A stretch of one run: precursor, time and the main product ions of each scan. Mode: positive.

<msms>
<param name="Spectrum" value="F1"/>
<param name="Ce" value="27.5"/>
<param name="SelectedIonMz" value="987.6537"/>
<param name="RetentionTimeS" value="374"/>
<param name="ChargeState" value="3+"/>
<msms>
  <p mz="240.0573" intensity="9"/>
  <p mz="266.2870" intensity="8"/>
  <p mz="309.2794" intensity="100"/>
  <p mz="310.2835" intensity="18"/>
  <p mz="700.8431" intensity="11"/>
  <p mz="729.4634" intensity="10"/>
  <p mz="779.2466" intensity="13"/>
  <p mz="998.3308" intensity="13"/>
</msms>
</msms>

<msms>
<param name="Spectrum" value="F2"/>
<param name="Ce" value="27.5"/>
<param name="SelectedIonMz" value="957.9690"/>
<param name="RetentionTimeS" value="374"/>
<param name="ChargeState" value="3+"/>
<msms>
  <p mz="247.3970" intensity="9"/>
  <p mz="271.6226" intensity="8"/>
  <p mz="289.8847" intensity="9"/>
  <p mz="309.2793" intensity="100"/>
  <p mz="310.2844" intensity="19"/>
  <p mz="1674.0354" intensity="15"/>
  <p mz="1965.8062" intensity="12"/>
</msms>
</msms>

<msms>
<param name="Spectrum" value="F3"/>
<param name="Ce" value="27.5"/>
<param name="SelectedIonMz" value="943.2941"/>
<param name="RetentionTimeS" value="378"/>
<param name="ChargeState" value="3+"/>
<msms>
  <p mz="197.7384" intensity="10"/>
  <p mz="260.6817" intensity="10"/>
  <p mz="282.8285" intensity="10"/>
  <p mz="293.6470" intensity="10"/>
  <p mz="309.2787" intensity="100"/>
  <p mz="310.2825" intensity="26"/>
  <p mz="393.6271" intensity="14"/>
  <p mz="642.3111" intensity="15"/>
  <p mz="1119.1252" intensity="17"/>
  <p mz="2040.4320" intensity="17"/>
  <p mz="2499.0139" intensity="18"/>
</msms>
</msms>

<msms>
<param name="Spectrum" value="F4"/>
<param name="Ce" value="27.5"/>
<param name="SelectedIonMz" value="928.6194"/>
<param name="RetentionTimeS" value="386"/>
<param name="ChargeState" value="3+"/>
<msms>
  <p mz="199.4764" intensity="7"/>
  <p mz="265.2518" intensity="10"/>
  <p mz="309.2791" intensity="100"/>
  <p mz="310.2828" intensity="18"/>
  <p mz="444.9470" intensity="12"/>
  <p mz="667.6275" intensity="11"/>
  <p mz="688.0178" intensity="13"/>
  <p mz="898.4330" intensity="12"/>
  <p mz="951.5709" intensity="13"/>
  <p mz="1035.8160" intensity="13"/>
  <p mz="1108.3575" intensity="12"/>
  <p mz="2126.9431" intensity="14"/>
</msms>
</msms>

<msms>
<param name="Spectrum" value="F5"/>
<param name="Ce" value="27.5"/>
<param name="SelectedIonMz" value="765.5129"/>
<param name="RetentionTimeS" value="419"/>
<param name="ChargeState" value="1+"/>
<msms>
  <p mz="58.9775" intensity="13"/>
  <p mz="81.9377" intensity="16"/>
  <p mz="86.0968" intensity="23"/>
  <p mz="91.9483" intensity="35"/>
  <p mz="91.9542" intensity="36"/>
  <p mz="157.9869" intensity="18"/>
  <p mz="514.4621" intensity="100"/>
  <p mz="638.4569" intensity="89"/>
</msms>
</msms>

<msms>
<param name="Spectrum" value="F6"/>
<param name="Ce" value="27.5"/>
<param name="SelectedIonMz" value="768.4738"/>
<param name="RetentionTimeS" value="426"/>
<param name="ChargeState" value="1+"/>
<msms>
  <p mz="86.0968" intensity="33"/>
  <p mz="91.9482" intensity="20"/>
  <p mz="91.9544" intensity="32"/>
  <p mz="146.9823" intensity="100"/>
  <p mz="495.4412" intensity="33"/>
  <p mz="517.4255" intensity="56"/>
  <p mz="634.8098" intensity="13"/>
  <p mz="641.4169" intensity="45"/>
  <p mz="700.4906" intensity="23"/>
</msms>
</msms>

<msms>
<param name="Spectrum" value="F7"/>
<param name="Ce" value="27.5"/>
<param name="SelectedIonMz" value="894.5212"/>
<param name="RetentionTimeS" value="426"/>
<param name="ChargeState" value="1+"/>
<msms>
  <p mz="77.0878" intensity="13"/>
  <p mz="80.0745" intensity="12"/>
  <p mz="86.0968" intensity="41"/>
  <p mz="91.9513" intensity="57"/>
  <p mz="134.0004" intensity="14"/>
  <p mz="146.9822" intensity="63"/>
  <p mz="554.7442" intensity="16"/>
  <p mz="583.8683" intensity="16"/>
  <p mz="643.4724" intensity="100"/>
  <p mz="684.0784" intensity="20"/>
  <p mz="699.3134" intensity="18"/>
  <p mz="706.6678" intensity="16"/>
  <p mz="767.4644" intensity="34"/>
  <p mz="857.7394" intensity="18"/>
</msms>
</msms>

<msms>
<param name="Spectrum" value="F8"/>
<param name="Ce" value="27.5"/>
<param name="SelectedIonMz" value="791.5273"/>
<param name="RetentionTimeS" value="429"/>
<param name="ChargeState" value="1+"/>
<msms>
  <p mz="60.0524" intensity="5"/>
  <p mz="86.0967" intensity="25"/>
  <p mz="91.9525" intensity="20"/>
  <p mz="146.9245" intensity="5"/>
  <p mz="146.9824" intensity="21"/>
  <p mz="178.9752" intensity="5"/>
  <p mz="222.1581" intensity="6"/>
  <p mz="540.4761" intensity="100"/>
  <p mz="664.4689" intensity="51"/>
  <p mz="723.5392" intensity="9"/>
</msms>
</msms>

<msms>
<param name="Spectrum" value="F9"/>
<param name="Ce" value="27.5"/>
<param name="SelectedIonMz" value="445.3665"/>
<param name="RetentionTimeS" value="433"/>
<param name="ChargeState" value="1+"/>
<msms>
  <p mz="91.9515" intensity="100"/>
  <p mz="143.8892" intensity="24"/>
  <p mz="234.9278" intensity="25"/>
  <p mz="254.8792" intensity="24"/>
</msms>
</msms>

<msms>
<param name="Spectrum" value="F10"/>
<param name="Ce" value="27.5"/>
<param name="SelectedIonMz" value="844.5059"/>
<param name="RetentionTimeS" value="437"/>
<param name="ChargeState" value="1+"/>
<msms>
  <p mz="86.0966" intensity="30"/>
  <p mz="91.9507" intensity="43"/>
  <p mz="146.9821" intensity="71"/>
  <p mz="176.0063" intensity="8"/>
  <p mz="184.0742" intensity="23"/>
  <p mz="254.7110" intensity="9"/>
  <p mz="270.7547" intensity="10"/>
  <p mz="593.4557" intensity="100"/>
  <p mz="713.7864" intensity="11"/>
  <p mz="717.4427" intensity="20"/>
  <p mz="776.5146" intensity="14"/>
</msms>
</msms>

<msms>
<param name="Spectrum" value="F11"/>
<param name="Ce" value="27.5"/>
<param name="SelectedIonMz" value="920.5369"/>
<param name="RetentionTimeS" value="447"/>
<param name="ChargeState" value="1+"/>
<msms>
  <p mz="86.0965" intensity="33"/>
  <p mz="91.9505" intensity="22"/>
  <p mz="146.9825" intensity="49"/>
  <p mz="182.8434" intensity="5"/>
  <p mz="250.9177" intensity="5"/>
  <p mz="647.4984" intensity="7"/>
  <p mz="669.4879" intensity="100"/>
  <p mz="700.0335" intensity="5"/>
  <p mz="793.4788" intensity="24"/>
</msms>
</msms>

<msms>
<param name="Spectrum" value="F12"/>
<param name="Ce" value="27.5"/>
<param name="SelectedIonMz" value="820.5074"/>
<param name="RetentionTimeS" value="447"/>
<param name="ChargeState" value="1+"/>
<msms>
  <p mz="66.0271" intensity="6"/>
  <p mz="86.0968" intensity="32"/>
  <p mz="91.9490" intensity="12"/>
  <p mz="91.9545" intensity="13"/>
  <p mz="120.9372" intensity="6"/>
  <p mz="146.9821" intensity="100"/>
  <p mz="289.1371" intensity="8"/>
  <p mz="333.3923" intensity="7"/>
  <p mz="547.4714" intensity="26"/>
  <p mz="569.4562" intensity="93"/>
  <p mz="571.5265" intensity="7"/>
  <p mz="686.1866" intensity="7"/>
  <p mz="693.4492" intensity="35"/>
  <p mz="752.5224" intensity="26"/>
</msms>
</msms>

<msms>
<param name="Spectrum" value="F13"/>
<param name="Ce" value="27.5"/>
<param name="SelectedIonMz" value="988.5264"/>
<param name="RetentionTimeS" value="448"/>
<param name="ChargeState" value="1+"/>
<msms>
  <p mz="86.0968" intensity="25"/>
  <p mz="91.9521" intensity="100"/>
  <p mz="105.0075" intensity="16"/>
  <p mz="146.9818" intensity="29"/>
  <p mz="669.4897" intensity="92"/>
</msms>
</msms>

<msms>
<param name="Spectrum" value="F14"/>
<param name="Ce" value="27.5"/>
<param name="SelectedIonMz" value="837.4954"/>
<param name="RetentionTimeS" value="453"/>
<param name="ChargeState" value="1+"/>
<msms>
  <p mz="60.9548" intensity="20"/>
  <p mz="63.0319" intensity="21"/>
  <p mz="86.0965" intensity="26"/>
  <p mz="91.9486" intensity="66"/>
  <p mz="91.9548" intensity="43"/>
  <p mz="146.9824" intensity="100"/>
  <p mz="446.3126" intensity="25"/>
  <p mz="569.4543" intensity="69"/>
  <p mz="693.4467" intensity="30"/>
  <p mz="706.2638" intensity="29"/>
  <p mz="754.0074" intensity="26"/>
</msms>
</msms>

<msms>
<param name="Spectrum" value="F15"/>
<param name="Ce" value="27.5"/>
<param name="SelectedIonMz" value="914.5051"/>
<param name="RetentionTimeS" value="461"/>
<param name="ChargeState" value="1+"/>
<msms>
  <p mz="69.8787" intensity="11"/>
  <p mz="86.0970" intensity="31"/>
  <p mz="91.9500" intensity="48"/>
  <p mz="91.9551" intensity="16"/>
  <p mz="118.8870" intensity="14"/>
  <p mz="146.9820" intensity="100"/>
  <p mz="247.0311" intensity="14"/>
  <p mz="257.7680" intensity="13"/>
  <p mz="287.2163" intensity="14"/>
  <p mz="554.0585" intensity="14"/>
  <p mz="573.4893" intensity="24"/>
  <p mz="595.0386" intensity="14"/>
  <p mz="595.4699" intensity="76"/>
  <p mz="646.4890" intensity="31"/>
  <p mz="778.5343" intensity="36"/>
</msms>
</msms>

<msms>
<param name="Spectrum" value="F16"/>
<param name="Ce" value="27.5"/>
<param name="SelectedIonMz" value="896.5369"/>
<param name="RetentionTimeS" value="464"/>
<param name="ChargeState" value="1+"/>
<msms>
  <p mz="67.0546" intensity="2"/>
  <p mz="86.0967" intensity="26"/>
  <p mz="91.9489" intensity="4"/>
  <p mz="91.9551" intensity="2"/>
  <p mz="95.0860" intensity="2"/>
  <p mz="146.9822" intensity="48"/>
  <p mz="337.2744" intensity="5"/>
  <p mz="489.2375" intensity="3"/>
  <p mz="526.3267" intensity="2"/>
  <p mz="623.5089" intensity="8"/>
  <p mz="645.4876" intensity="100"/>
  <p mz="769.4808" intensity="25"/>
  <p mz="828.5564" intensity="13"/>
</msms>
</msms>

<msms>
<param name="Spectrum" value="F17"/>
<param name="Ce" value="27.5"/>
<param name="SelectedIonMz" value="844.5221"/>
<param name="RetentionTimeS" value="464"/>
<msms>
  <p mz="86.0966" intensity="51"/>
  <p mz="91.9496" intensity="81"/>
  <p mz="162.9561" intensity="100"/>
  <p mz="183.8400" intensity="21"/>
  <p mz="738.3828" intensity="22"/>
</msms>
</msms>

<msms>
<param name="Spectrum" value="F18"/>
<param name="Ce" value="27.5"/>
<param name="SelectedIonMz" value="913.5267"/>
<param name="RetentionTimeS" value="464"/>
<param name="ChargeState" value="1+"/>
<msms>
  <p mz="86.0970" intensity="26"/>
  <p mz="91.9524" intensity="33"/>
  <p mz="146.9724" intensity="8"/>
  <p mz="146.9830" intensity="31"/>
  <p mz="379.9298" intensity="9"/>
  <p mz="427.4153" intensity="9"/>
  <p mz="607.2878" intensity="8"/>
  <p mz="645.4866" intensity="100"/>
  <p mz="769.4756" intensity="16"/>
  <p mz="828.5517" intensity="19"/>
</msms>
</msms>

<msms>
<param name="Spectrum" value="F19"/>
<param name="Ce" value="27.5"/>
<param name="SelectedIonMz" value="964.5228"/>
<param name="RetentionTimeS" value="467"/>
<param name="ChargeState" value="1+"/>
<msms>
  <p mz="86.0967" intensity="28"/>
  <p mz="91.9490" intensity="24"/>
  <p mz="119.8368" intensity="7"/>
  <p mz="132.0929" intensity="7"/>
  <p mz="146.9822" intensity="42"/>
  <p mz="327.4081" intensity="7"/>
  <p mz="407.7263" intensity="7"/>
  <p mz="623.5084" intensity="8"/>
  <p mz="645.4875" intensity="100"/>
  <p mz="769.4763" intensity="25"/>
  <p mz="828.5459" intensity="17"/>
</msms>
</msms>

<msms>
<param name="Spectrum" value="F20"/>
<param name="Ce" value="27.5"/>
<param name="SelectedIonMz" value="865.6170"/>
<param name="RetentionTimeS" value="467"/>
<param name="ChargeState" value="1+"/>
<msms>
  <p mz="72.0897" intensity="21"/>
  <p mz="91.9495" intensity="100"/>
  <p mz="91.9558" intensity="43"/>
  <p mz="97.9476" intensity="23"/>
  <p mz="184.0740" intensity="54"/>
  <p mz="249.0056" intensity="28"/>
  <p mz="431.2397" intensity="26"/>
  <p mz="443.1334" intensity="27"/>
  <p mz="552.1149" intensity="26"/>
  <p mz="614.7806" intensity="28"/>
</msms>
</msms>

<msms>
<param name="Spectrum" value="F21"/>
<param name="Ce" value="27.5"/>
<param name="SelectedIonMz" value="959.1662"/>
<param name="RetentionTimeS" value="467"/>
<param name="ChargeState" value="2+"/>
<msms>
  <p mz="169.5052" intensity="8"/>
  <p mz="181.4729" intensity="8"/>
  <p mz="249.5298" intensity="11"/>
  <p mz="309.2796" intensity="100"/>
  <p mz="310.2821" intensity="18"/>
  <p mz="320.6564" intensity="11"/>
  <p mz="442.5284" intensity="12"/>
  <p mz="1309.3484" intensity="17"/>
</msms>
</msms>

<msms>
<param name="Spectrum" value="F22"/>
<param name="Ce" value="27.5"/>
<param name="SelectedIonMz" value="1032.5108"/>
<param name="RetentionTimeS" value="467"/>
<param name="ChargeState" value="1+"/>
<msms>
  <p mz="86.0967" intensity="22"/>
  <p mz="91.9503" intensity="53"/>
  <p mz="146.9824" intensity="41"/>
  <p mz="361.6849" intensity="11"/>
  <p mz="640.4622" intensity="12"/>
  <p mz="645.4858" intensity="100"/>
  <p mz="651.7348" intensity="11"/>
  <p mz="681.3710" intensity="12"/>
  <p mz="769.4761" intensity="56"/>
  <p mz="786.1072" intensity="15"/>
  <p mz="828.5453" intensity="30"/>
</msms>
</msms>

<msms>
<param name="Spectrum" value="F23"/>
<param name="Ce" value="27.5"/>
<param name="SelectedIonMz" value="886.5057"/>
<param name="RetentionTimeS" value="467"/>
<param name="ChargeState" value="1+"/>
<msms>
  <p mz="86.0968" intensity="28"/>
  <p mz="91.9501" intensity="57"/>
  <p mz="91.9554" intensity="22"/>
  <p mz="146.9822" intensity="48"/>
  <p mz="150.1378" intensity="13"/>
  <p mz="302.7853" intensity="13"/>
  <p mz="523.7755" intensity="17"/>
  <p mz="543.6349" intensity="16"/>
  <p mz="645.4877" intensity="100"/>
</msms>
</msms>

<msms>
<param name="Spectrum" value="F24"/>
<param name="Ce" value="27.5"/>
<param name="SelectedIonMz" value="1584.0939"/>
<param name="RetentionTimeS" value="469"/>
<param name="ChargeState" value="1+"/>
<msms>
  <p mz="126.3277" intensity="25"/>
  <p mz="129.7810" intensity="24"/>
  <p mz="133.8680" intensity="27"/>
  <p mz="139.2852" intensity="29"/>
  <p mz="149.4839" intensity="30"/>
  <p mz="261.7792" intensity="32"/>
  <p mz="264.8560" intensity="32"/>
  <p mz="271.8517" intensity="38"/>
  <p mz="278.0404" intensity="35"/>
  <p mz="310.8021" intensity="36"/>
  <p mz="370.4575" intensity="42"/>
  <p mz="520.2787" intensity="43"/>
  <p mz="587.3840" intensity="55"/>
  <p mz="595.4805" intensity="72"/>
  <p mz="645.4867" intensity="100"/>
  <p mz="646.4947" intensity="70"/>
  <p mz="1084.1033" intensity="60"/>
  <p mz="1531.1833" intensity="54"/>
</msms>
</msms>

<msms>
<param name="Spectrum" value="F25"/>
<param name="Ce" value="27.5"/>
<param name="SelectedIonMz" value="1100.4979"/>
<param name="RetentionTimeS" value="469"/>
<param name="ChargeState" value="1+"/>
<msms>
  <p mz="78.0769" intensity="14"/>
  <p mz="86.0971" intensity="16"/>
  <p mz="91.9508" intensity="100"/>
  <p mz="146.9823" intensity="43"/>
  <p mz="190.0885" intensity="16"/>
  <p mz="404.9571" intensity="21"/>
  <p mz="502.2132" intensity="18"/>
  <p mz="645.4894" intensity="76"/>
  <p mz="769.4761" intensity="46"/>
  <p mz="828.5473" intensity="43"/>
</msms>
</msms>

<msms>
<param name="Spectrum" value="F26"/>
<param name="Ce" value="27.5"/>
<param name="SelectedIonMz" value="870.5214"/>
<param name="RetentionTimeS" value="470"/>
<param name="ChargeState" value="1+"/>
<msms>
  <p mz="86.0965" intensity="25"/>
  <p mz="91.9541" intensity="17"/>
  <p mz="126.9667" intensity="8"/>
  <p mz="146.9821" intensity="49"/>
  <p mz="236.1162" intensity="9"/>
  <p mz="283.0135" intensity="8"/>
  <p mz="619.3771" intensity="11"/>
  <p mz="619.4722" intensity="100"/>
  <p mz="742.9734" intensity="9"/>
  <p mz="743.4583" intensity="37"/>
</msms>
</msms>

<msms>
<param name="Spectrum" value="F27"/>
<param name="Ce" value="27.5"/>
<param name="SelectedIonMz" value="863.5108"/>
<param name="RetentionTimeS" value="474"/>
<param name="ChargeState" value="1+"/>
<msms>
  <p mz="67.0464" intensity="23"/>
  <p mz="91.9500" intensity="100"/>
  <p mz="110.1451" intensity="22"/>
  <p mz="146.9820" intensity="71"/>
  <p mz="199.0871" intensity="24"/>
  <p mz="269.0580" intensity="27"/>
  <p mz="595.4712" intensity="34"/>
  <p mz="659.0621" intensity="28"/>
</msms>
</msms>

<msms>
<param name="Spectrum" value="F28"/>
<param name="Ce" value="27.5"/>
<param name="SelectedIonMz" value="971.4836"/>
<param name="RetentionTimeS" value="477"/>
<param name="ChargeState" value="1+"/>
<msms>
  <p mz="91.9480" intensity="10"/>
  <p mz="91.9536" intensity="20"/>
  <p mz="261.1265" intensity="6"/>
  <p mz="286.9908" intensity="100"/>
  <p mz="387.2774" intensity="7"/>
  <p mz="428.4187" intensity="6"/>
  <p mz="448.8656" intensity="7"/>
  <p mz="903.4982" intensity="54"/>
</msms>
</msms>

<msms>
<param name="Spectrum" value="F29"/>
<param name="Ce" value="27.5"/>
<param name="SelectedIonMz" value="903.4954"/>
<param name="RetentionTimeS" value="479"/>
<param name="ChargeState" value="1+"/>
<msms>
  <p mz="82.0461" intensity="3"/>
  <p mz="85.1157" intensity="2"/>
  <p mz="91.9513" intensity="12"/>
  <p mz="191.2034" intensity="3"/>
  <p mz="268.9802" intensity="4"/>
  <p mz="286.9583" intensity="3"/>
  <p mz="286.9911" intensity="100"/>
  <p mz="305.0031" intensity="7"/>
  <p mz="493.4140" intensity="3"/>
  <p mz="792.7599" intensity="4"/>
  <p mz="836.4252" intensity="3"/>
  <p mz="903.5014" intensity="15"/>
</msms>
</msms>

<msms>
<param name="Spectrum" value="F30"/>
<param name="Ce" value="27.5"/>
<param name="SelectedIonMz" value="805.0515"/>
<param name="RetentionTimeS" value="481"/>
<msms>
  <p mz="67.0547" intensity="3"/>
  <p mz="69.0535" intensity="2"/>
  <p mz="81.0701" intensity="4"/>
  <p mz="86.0968" intensity="30"/>
  <p mz="91.9480" intensity="2"/>
  <p mz="91.9535" intensity="3"/>
  <p mz="95.0861" intensity="4"/>
  <p mz="109.1014" intensity="2"/>
  <p mz="123.1168" intensity="2"/>
  <p mz="146.9823" intensity="100"/>
  <p mz="184.0742" intensity="9"/>
  <p mz="263.2379" intensity="3"/>
  <p mz="465.2388" intensity="5"/>
  <p mz="599.5059" intensity="11"/>
  <p mz="600.5052" intensity="4"/>
  <p mz="621.4888" intensity="45"/>
  <p mz="622.4916" intensity="17"/>
  <p mz="745.4778" intensity="5"/>
  <p mz="746.4812" intensity="3"/>
</msms>
</msms>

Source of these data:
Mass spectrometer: Thermo Q Exactive Orbitrap
This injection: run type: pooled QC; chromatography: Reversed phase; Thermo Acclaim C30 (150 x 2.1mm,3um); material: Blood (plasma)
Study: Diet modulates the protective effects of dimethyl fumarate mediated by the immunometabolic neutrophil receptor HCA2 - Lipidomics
